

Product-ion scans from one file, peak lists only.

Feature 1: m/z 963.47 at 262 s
[
m/z=72.91 abundance=89
m/z=95.70 abundance=86
m/z=99.20 abundance=100
m/z=106.51 abundance=92
m/z=107.25 abundance=98
m/z=111.01 abundance=82
m/z=152.33 abundance=91
m/z=532.96 abundance=97
m/z=677.27 abundance=93
]

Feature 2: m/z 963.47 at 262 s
[
m/z=78.03 abundance=22
m/z=115.06 abundance=19
m/z=151.87 abundance=23
m/z=304.29 abundance=100
m/z=491.41 abundance=22
m/z=748.90 abundance=21
m/z=945.02 abundance=25
]

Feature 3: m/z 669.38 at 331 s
[
m/z=54.89 abundance=80
m/z=81.75 abundance=95
m/z=111.91 abundance=100
m/z=125.52 abundance=90
m/z=126.86 abundance=84
m/z=221.29 abundance=96
m/z=251.69 abundance=95
m/z=303.48 abundance=91
m/z=314.62 abundance=94
m/z=329.63 abundance=99
m/z=428.45 abundance=92
m/z=473.21 abundance=93
]

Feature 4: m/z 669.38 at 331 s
[
m/z=54.40 abundance=12
m/z=70.65 abundance=12
m/z=86.49 abundance=14
m/z=88.64 abundance=13
m/z=193.27 abundance=14
m/z=304.28 abundance=36
m/z=469.81 abundance=14
m/z=471.35 abundance=100
m/z=626.84 abundance=15
m/z=636.50 abundance=15
]

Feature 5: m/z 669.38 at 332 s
[
m/z=51.47 abundance=66
m/z=59.34 abundance=56
m/z=92.18 abundance=61
m/z=98.37 abundance=70
m/z=122.99 abundance=70
m/z=164.34 abundance=61
m/z=192.97 abundance=74
m/z=193.43 abundance=80
m/z=221.29 abundance=100
m/z=262.14 abundance=65
]

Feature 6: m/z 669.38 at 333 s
[
m/z=64.73 abundance=38
m/z=71.21 abundance=37
m/z=74.30 abundance=43
m/z=99.91 abundance=42
m/z=147.30 abundance=39
m/z=162.55 abundance=36
m/z=304.28 abundance=58
m/z=359.87 abundance=47
m/z=471.35 abundance=100
m/z=519.59 abundance=50
]

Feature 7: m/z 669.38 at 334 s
[
m/z=93.05 abundance=52
m/z=109.76 abundance=49
m/z=129.79 abundance=54
m/z=129.88 abundance=53
m/z=158.57 abundance=59
m/z=210.76 abundance=49
m/z=304.29 abundance=100
m/z=307.36 abundance=52
m/z=463.92 abundance=69
]

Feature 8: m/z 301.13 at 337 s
[
m/z=55.93 abundance=5
m/z=73.95 abundance=6
m/z=76.31 abundance=6
m/z=82.79 abundance=7
m/z=86.68 abundance=6
m/z=96.56 abundance=6
m/z=127.11 abundance=11
m/z=154.11 abundance=7
m/z=164.93 abundance=12
m/z=169.16 abundance=9
m/z=171.38 abundance=6
m/z=177.02 abundance=24
m/z=185.15 abundance=8
m/z=195.14 abundance=29
m/z=221.29 abundance=9
m/z=239.13 abundance=42
m/z=242.06 abundance=97
m/z=244.02 abundance=8
m/z=257.08 abundance=100
]

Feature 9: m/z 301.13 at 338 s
[
m/z=54.15 abundance=4
m/z=55.88 abundance=5
m/z=57.28 abundance=4
m/z=97.64 abundance=5
m/z=116.62 abundance=5
m/z=123.04 abundance=8
m/z=162.58 abundance=5
m/z=164.93 abundance=8
m/z=169.16 abundance=10
m/z=177.02 abundance=20
m/z=185.15 abundance=8
m/z=195.14 abundance=24
m/z=217.36 abundance=22
m/z=239.13 abundance=33
m/z=241.05 abundance=5
m/z=242.06 abundance=100
m/z=251.76 abundance=6
m/z=257.08 abundance=98
m/z=301.24 abundance=6
]

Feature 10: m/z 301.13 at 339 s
[
m/z=58.72 abundance=4
m/z=65.46 abundance=4
m/z=68.63 abundance=3
m/z=70.59 abundance=4
m/z=122.80 abundance=4
m/z=123.04 abundance=5
m/z=127.11 abundance=7
m/z=130.38 abundance=4
m/z=131.10 abundance=5
m/z=164.93 abundance=16
m/z=169.16 abundance=7
m/z=177.02 abundance=27
m/z=185.15 abundance=7
m/z=195.14 abundance=31
m/z=217.36 abundance=17
m/z=239.13 abundance=40
m/z=242.06 abundance=100
m/z=244.04 abundance=4
m/z=257.08 abundance=93
m/z=290.44 abundance=4
m/z=301.24 abundance=4
]

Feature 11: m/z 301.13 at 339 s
[
m/z=57.03 abundance=3
m/z=110.91 abundance=3
m/z=164.93 abundance=3
m/z=167.14 abundance=5
m/z=177.02 abundance=11
m/z=185.15 abundance=4
m/z=195.14 abundance=3
m/z=221.28 abundance=3
m/z=239.13 abundance=6
m/z=241.05 abundance=10
m/z=242.03 abundance=5
m/z=242.06 abundance=100
m/z=242.09 abundance=3
m/z=257.08 abundance=18
]

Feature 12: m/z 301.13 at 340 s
[
m/z=57.03 abundance=6
m/z=59.01 abundance=5
m/z=62.47 abundance=6
m/z=66.57 abundance=5
m/z=88.09 abundance=6
m/z=88.88 abundance=6
m/z=107.05 abundance=7
m/z=108.02 abundance=8
m/z=111.24 abundance=6
m/z=126.00 abundance=7
m/z=213.05 abundance=10
m/z=214.06 abundance=51
m/z=221.29 abundance=8
m/z=224.05 abundance=10
m/z=225.06 abundance=25
m/z=241.05 abundance=100
m/z=242.06 abundance=52
m/z=251.61 abundance=8
]

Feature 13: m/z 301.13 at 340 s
[
m/z=77.23 abundance=3
m/z=89.98 abundance=3
m/z=118.84 abundance=3
m/z=123.04 abundance=5
m/z=127.11 abundance=5
m/z=139.40 abundance=3
m/z=151.15 abundance=4
m/z=164.93 abundance=8
m/z=169.16 abundance=15
m/z=177.02 abundance=22
m/z=185.15 abundance=4
m/z=195.14 abundance=27
m/z=217.37 abundance=15
m/z=232.30 abundance=3
m/z=239.13 abundance=38
m/z=242.06 abundance=100
m/z=257.08 abundance=78
m/z=277.05 abundance=4
m/z=292.33 abundance=4
]

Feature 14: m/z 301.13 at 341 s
[
m/z=69.03 abundance=4
m/z=123.04 abundance=3
m/z=127.11 abundance=11
m/z=149.13 abundance=3
m/z=151.15 abundance=4
m/z=164.93 abundance=5
m/z=167.14 abundance=3
m/z=169.16 abundance=17
m/z=177.02 abundance=20
m/z=185.15 abundance=12
m/z=195.14 abundance=31
m/z=195.43 abundance=3
m/z=217.37 abundance=16
m/z=239.13 abundance=43
m/z=242.06 abundance=100
m/z=257.08 abundance=83
m/z=282.61 abundance=3
m/z=301.13 abundance=4
]

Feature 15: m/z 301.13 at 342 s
[
m/z=57.03 abundance=5
m/z=123.04 abundance=4
m/z=127.11 abundance=4
m/z=167.14 abundance=9
m/z=169.16 abundance=11
m/z=177.02 abundance=9
m/z=185.15 abundance=8
m/z=195.14 abundance=7
m/z=214.06 abundance=4
m/z=225.06 abundance=4
m/z=239.13 abundance=11
m/z=241.05 abundance=7
m/z=242.06 abundance=100
m/z=257.08 abundance=21
]

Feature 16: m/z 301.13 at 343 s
[
m/z=57.03 abundance=25
m/z=63.84 abundance=7
m/z=69.03 abundance=7
m/z=93.24 abundance=7
m/z=105.03 abundance=6
m/z=106.44 abundance=6
m/z=107.05 abundance=8
m/z=108.02 abundance=13
m/z=109.59 abundance=5
m/z=120.13 abundance=6
m/z=120.16 abundance=6
m/z=125.99 abundance=14
m/z=167.14 abundance=12
m/z=213.05 abundance=9
m/z=214.06 abundance=55
m/z=221.30 abundance=8
m/z=224.05 abundance=15
m/z=225.05 abundance=33
m/z=241.05 abundance=100
m/z=242.06 abundance=60
]

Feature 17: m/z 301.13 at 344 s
[
m/z=57.03 abundance=8
m/z=123.04 abundance=7
m/z=127.11 abundance=17
m/z=149.13 abundance=5
m/z=151.15 abundance=8
m/z=164.93 abundance=4
m/z=167.14 abundance=6
m/z=169.16 abundance=25
m/z=177.02 abundance=17
m/z=185.15 abundance=20
m/z=195.14 abundance=47
m/z=217.36 abundance=6
m/z=217.38 abundance=9
m/z=239.13 abundance=57
m/z=242.06 abundance=100
m/z=257.08 abundance=87
m/z=301.13 abundance=5
]

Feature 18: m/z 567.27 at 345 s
[
m/z=50.02 abundance=14
m/z=55.72 abundance=16
m/z=58.93 abundance=18
m/z=120.75 abundance=15
m/z=184.03 abundance=15
m/z=189.71 abundance=16
m/z=215.08 abundance=100
m/z=215.10 abundance=49
m/z=240.83 abundance=16
]

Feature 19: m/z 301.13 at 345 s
[
m/z=57.03 abundance=26
m/z=68.43 abundance=5
m/z=69.03 abundance=8
m/z=72.99 abundance=6
m/z=77.65 abundance=5
m/z=87.14 abundance=6
m/z=107.05 abundance=6
m/z=108.02 abundance=20
m/z=125.99 abundance=21
m/z=130.78 abundance=5
m/z=155.14 abundance=6
m/z=167.14 abundance=20
m/z=206.53 abundance=6
m/z=213.06 abundance=11
m/z=214.06 abundance=54
m/z=224.05 abundance=11
m/z=225.06 abundance=42
m/z=241.05 abundance=100
m/z=242.06 abundance=73
m/z=274.46 abundance=5
]

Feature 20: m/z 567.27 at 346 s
[
m/z=62.57 abundance=19
m/z=63.69 abundance=17
m/z=76.43 abundance=20
m/z=79.96 abundance=18
m/z=82.12 abundance=22
m/z=119.89 abundance=24
m/z=125.74 abundance=20
m/z=138.75 abundance=18
m/z=175.06 abundance=23
m/z=195.26 abundance=21
m/z=215.04 abundance=24
m/z=215.07 abundance=90
m/z=215.10 abundance=100
m/z=282.79 abundance=19
m/z=304.27 abundance=20
m/z=435.16 abundance=24
]

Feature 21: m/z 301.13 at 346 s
[
m/z=57.03 abundance=9
m/z=69.03 abundance=4
m/z=123.04 abundance=4
m/z=125.99 abundance=8
m/z=127.11 abundance=11
m/z=167.14 abundance=14
m/z=169.16 abundance=17
m/z=177.02 abundance=7
m/z=185.15 abundance=12
m/z=195.14 abundance=16
m/z=214.06 abundance=3
m/z=239.13 abundance=17
m/z=241.05 abundance=14
m/z=242.06 abundance=100
m/z=242.09 abundance=3
m/z=257.08 abundance=16
]

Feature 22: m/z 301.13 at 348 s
[
m/z=57.03 abundance=14
m/z=61.15 abundance=3
m/z=69.03 abundance=14
m/z=72.99 abundance=4
m/z=113.10 abundance=4
m/z=123.04 abundance=4
m/z=127.11 abundance=20
m/z=139.11 abundance=6
m/z=149.13 abundance=10
m/z=151.15 abundance=16
m/z=164.93 abundance=4
m/z=167.14 abundance=9
m/z=169.16 abundance=35
m/z=177.02 abundance=21
m/z=185.15 abundance=22
m/z=195.14 abundance=72
m/z=211.13 abundance=3
m/z=213.15 abundance=3
m/z=217.37 abundance=11
m/z=239.13 abundance=100
m/z=239.15 abundance=4
m/z=242.06 abundance=91
m/z=257.08 abundance=82
m/z=301.13 abundance=4
]

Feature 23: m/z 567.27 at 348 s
[
m/z=58.02 abundance=16
m/z=81.06 abundance=15
m/z=195.88 abundance=15
m/z=217.39 abundance=100
m/z=219.03 abundance=21
m/z=290.73 abundance=17
m/z=304.30 abundance=16
m/z=315.91 abundance=18
m/z=481.05 abundance=20
]

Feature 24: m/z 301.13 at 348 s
[
m/z=57.03 abundance=11
m/z=69.03 abundance=4
m/z=108.02 abundance=3
m/z=125.99 abundance=10
m/z=127.11 abundance=9
m/z=149.13 abundance=4
m/z=151.15 abundance=3
m/z=167.14 abundance=17
m/z=169.16 abundance=22
m/z=177.02 abundance=10
m/z=185.15 abundance=13
m/z=195.14 abundance=15
m/z=225.05 abundance=3
m/z=239.13 abundance=22
m/z=241.05 abundance=17
m/z=242.06 abundance=100
m/z=257.08 abundance=17
]

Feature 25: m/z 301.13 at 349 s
[
m/z=57.03 abundance=14
m/z=69.03 abundance=14
m/z=123.04 abundance=5
m/z=127.11 abundance=23
m/z=139.11 abundance=5
m/z=149.13 abundance=11
m/z=151.15 abundance=15
m/z=164.93 abundance=4
m/z=167.14 abundance=9
m/z=169.16 abundance=40
m/z=177.02 abundance=14
m/z=181.01 abundance=3
m/z=185.15 abundance=25
m/z=195.14 abundance=72
m/z=211.13 abundance=5
m/z=217.38 abundance=9
m/z=239.13 abundance=100
m/z=242.06 abundance=83
m/z=257.08 abundance=85
m/z=301.13 abundance=9
]

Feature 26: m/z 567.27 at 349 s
[
m/z=67.52 abundance=83
m/z=71.83 abundance=61
m/z=108.97 abundance=63
m/z=113.19 abundance=74
m/z=157.53 abundance=64
m/z=221.31 abundance=100
m/z=531.61 abundance=71
]

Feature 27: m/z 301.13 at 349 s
[
m/z=57.03 abundance=16
m/z=69.03 abundance=8
m/z=125.99 abundance=8
m/z=127.11 abundance=8
m/z=164.93 abundance=5
m/z=167.14 abundance=21
m/z=169.16 abundance=27
m/z=177.02 abundance=12
m/z=185.15 abundance=17
m/z=195.14 abundance=21
m/z=211.13 abundance=4
m/z=225.05 abundance=3
m/z=239.13 abundance=27
m/z=241.05 abundance=16
m/z=242.06 abundance=100
m/z=257.08 abundance=15
]

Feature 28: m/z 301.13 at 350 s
[
m/z=55.94 abundance=5
m/z=57.03 abundance=39
m/z=69.03 abundance=13
m/z=72.99 abundance=9
m/z=108.02 abundance=22
m/z=116.13 abundance=6
m/z=122.04 abundance=6
m/z=125.99 abundance=42
m/z=153.13 abundance=9
m/z=155.14 abundance=7
m/z=165.13 abundance=6
m/z=166.80 abundance=6
m/z=167.14 abundance=29
m/z=169.16 abundance=8
m/z=174.94 abundance=5
m/z=191.05 abundance=5
m/z=197.06 abundance=9
m/z=213.06 abundance=10
m/z=214.06 abundance=56
m/z=224.05 abundance=7
m/z=225.05 abundance=21
m/z=241.05 abundance=100
m/z=242.06 abundance=66
m/z=263.28 abundance=6
m/z=270.18 abundance=6
m/z=282.92 abundance=6
]

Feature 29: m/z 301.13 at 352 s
[
m/z=55.78 abundance=6
m/z=56.40 abundance=7
m/z=57.03 abundance=30
m/z=62.08 abundance=6
m/z=69.03 abundance=13
m/z=98.00 abundance=12
m/z=105.03 abundance=7
m/z=107.05 abundance=7
m/z=108.02 abundance=14
m/z=125.99 abundance=31
m/z=135.01 abundance=7
m/z=136.93 abundance=13
m/z=147.82 abundance=6
m/z=155.14 abundance=12
m/z=167.14 abundance=28
m/z=169.16 abundance=10
m/z=171.14 abundance=7
m/z=197.06 abundance=7
m/z=203.44 abundance=6
m/z=214.06 abundance=56
m/z=221.30 abundance=11
m/z=224.05 abundance=13
m/z=225.05 abundance=33
m/z=241.05 abundance=100
m/z=242.06 abundance=69
m/z=244.52 abundance=7
m/z=285.48 abundance=6
]

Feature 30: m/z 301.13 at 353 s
[
m/z=57.03 abundance=6
m/z=57.03 abundance=52
m/z=69.03 abundance=13
m/z=70.70 abundance=6
m/z=72.99 abundance=7
m/z=92.12 abundance=6
m/z=98.00 abundance=8
m/z=100.02 abundance=7
m/z=105.03 abundance=9
m/z=108.02 abundance=14
m/z=119.31 abundance=6
m/z=125.99 abundance=39
m/z=146.59 abundance=7
m/z=155.14 abundance=10
m/z=165.13 abundance=7
m/z=167.14 abundance=14
m/z=169.16 abundance=10
m/z=185.15 abundance=8
m/z=214.06 abundance=52
m/z=221.30 abundance=8
m/z=224.05 abundance=9
m/z=225.05 abundance=36
m/z=227.01 abundance=7
m/z=241.05 abundance=100
m/z=242.06 abundance=67
m/z=285.79 abundance=6
]
